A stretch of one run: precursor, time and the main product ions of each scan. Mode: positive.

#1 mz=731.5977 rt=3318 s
184.023/100; 267.285/6; 442.330/4; 461.199/4; 494.417/5; 590.637/4; 713.579/12.

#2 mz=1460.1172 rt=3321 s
692.621/28; 693.617/25; 694.553/5; 706.733/4; 716.645/12; 717.699/10; 718.695/100; 732.703/12; 740.642/6; 741.735/8; 742.624/74; 743.667/9; 744.606/8; 756.622/14; 766.633/16; 767.701/24; 768.608/9; 780.698/5; 781.724/5; 901.778/5; 925.663/11; 1401.121/5.

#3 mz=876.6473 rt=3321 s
218.227/14; 238.274/18; 282.934/10; 500.352/7; 502.597/14; 532.472/38; 582.789/5; 615.799/13; 656.560/17; 669.154/16; 683.040/23; 695.148/17; 722.502/20; 778.295/19; 784.770/31; 789.469/100; 817.720/28; 832.576/14; 835.410/7; 854.655/9; 858.494/24.

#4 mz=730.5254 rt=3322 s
184.071/100; 266.281/48; 589.511/46.

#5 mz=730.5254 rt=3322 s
183.975/15; 202.247/5; 266.273/100; 267.294/20; 268.171/11; 268.790/3; 420.379/22; 473.686/6; 535.557/3; 577.509/8; 589.855/8; 605.650/18; 606.547/70; 607.805/4; 621.723/5; 671.496/6; 686.801/3.

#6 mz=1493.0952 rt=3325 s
718.609/66; 719.642/100; 720.614/54; 721.635/11; 732.676/10; 733.654/16; 734.661/25; 735.638/11; 746.589/9; 748.693/7; 758.650/34; 759.642/14; 772.595/43; 773.624/62; 774.671/55; 775.706/12; 786.721/12; 787.683/18; 788.717/11; 956.728/8; 1433.223/9; 1434.232/7.

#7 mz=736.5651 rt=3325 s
184.070/100; 185.058/26; 186.093/4; 422.081/4; 497.370/7; 611.519/8; 612.523/45; 613.446/13; 728.624/5.

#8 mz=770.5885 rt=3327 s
184.053/100; 185.114/24; 186.055/17; 487.476/5; 508.448/4; 560.445/3; 629.580/3; 647.691/4; 709.709/4; 727.451/47.

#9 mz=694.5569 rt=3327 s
184.071/100; 185.075/26; 186.075/12.

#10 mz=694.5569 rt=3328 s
227.080/4; 373.366/13; 380.192/6; 477.124/5; 532.653/3; 570.622/100; 571.413/17.

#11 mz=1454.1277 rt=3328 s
718.661/83; 719.660/100; 720.636/23; 732.658/9; 733.701/11; 734.656/55; 735.662/58; 736.645/15; 748.683/9; 749.664/14; 902.720/4; 917.656/6; 918.716/10; 1394.112/6; 1395.165/4.

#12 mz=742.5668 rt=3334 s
184.008/99; 185.234/11; 502.468/10; 503.566/3; 681.607/18; 682.532/100; 683.557/9; 684.662/4.

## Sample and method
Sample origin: Homo sapiens
Mass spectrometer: LTQ Orbitrap Velos
Treatment: pandemic H1N1 influenza virus (Cal04)
Material: cultured lung cells, lipid extract
Time: 12 h
Method: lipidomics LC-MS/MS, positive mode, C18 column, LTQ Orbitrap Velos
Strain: Calu-3
Extract: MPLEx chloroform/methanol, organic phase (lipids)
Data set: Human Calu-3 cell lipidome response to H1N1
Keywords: omics, lipidomics, H7N9
Repository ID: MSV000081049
